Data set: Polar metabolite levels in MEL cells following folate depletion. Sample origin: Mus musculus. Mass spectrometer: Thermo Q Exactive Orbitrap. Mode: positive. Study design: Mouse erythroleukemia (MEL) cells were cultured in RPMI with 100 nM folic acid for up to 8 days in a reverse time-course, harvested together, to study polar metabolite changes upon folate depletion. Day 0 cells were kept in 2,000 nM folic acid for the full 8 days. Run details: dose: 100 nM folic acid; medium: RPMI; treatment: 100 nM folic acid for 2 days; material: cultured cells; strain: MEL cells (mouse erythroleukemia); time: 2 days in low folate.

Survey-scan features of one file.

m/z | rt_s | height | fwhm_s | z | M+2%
243.072 | 686 | 2.7e5 | 16 | - | -
340.010 | 686 | 1.7e5 | 12 | - | -
543.048 | 686 | 1.3e5 | 8 | - | -
453.083 | 686 | 9.4e4 | 10 | 1 | -
109.028 | 686 | 8.1e4 | 9 | - | -
428.097 | 687 | 6.9e5 | 10 | - | -
449.077 | 687 | 2.7e5 | 13 | 1 | 12
432.105 | 687 | 1.7e5 | 12 | - | -
433.096 | 687 | 1.1e5 | 12 | 1 | -
277.102 | 688 | 5.9e5 | 10 | 1 | -
334.035 | 688 | 5.7e5 | 14 | 1 | 5
140.995 | 688 | 2.9e5 | 16 | - | -
397.096 | 688 | 2.5e5 | 13 | 1 | -
244.190 | 688 | 2.1e5 | 269 | - | -
204.027 | 688 | 1.5e5 | 14 | - | -
110.035 | 688 | 1.1e5 | 12 | - | -
417.161 | 688 | 7.4e4 | 12 | - | -
484.276 | 691 | 7.3e5 | 16 | 1 | 4
404.025 | 691 | 5.3e5 | 14 | 1 | -
351.068 | 691 | 2.5e5 | 20 | 1 | -
208.982 | 691 | 1.6e5 | 16 | - | -
375.094 | 691 | 9.4e4 | 12 | - | -
336.140 | 693 | 2.6e5 | 12 | - | -
492.062 | 693 | 2.1e5 | 13 | 1 | -
262.139 | 693 | 1.4e5 | 10 | - | -
164.128 | 693 | 1.3e5 | 46 | - | -
206.152 | 693 | 1.0e5 | 21 | - | -
313.063 | 693 | 8.8e4 | 12 | - | -
290.145 | 697 | 6.1e5 | 14 | 1 | -
263.087 | 697 | 3.2e5 | 12 | 1 | -
291.082 | 697 | 2.4e5 | 13 | - | -
374.155 | 698 | 9.8e4 | 13 | - | -
142.948 | 698 | 8.9e4 | 30 | - | -
329.145 | 698 | 7.0e4 | 15 | - | -
645.131 | 700 | 9.1e4 | 12 | - | -
360.140 | 701 | 1.3e5 | 12 | 1 | -
489.965 | 702 | 9.0e5 | 14 | 1 | 13
505.943 | 702 | 2.8e5 | 12 | - | -
112.050 | 702 | 2.0e5 | 19 | - | -
290.098 | 702 | 1.5e5 | 20 | - | -
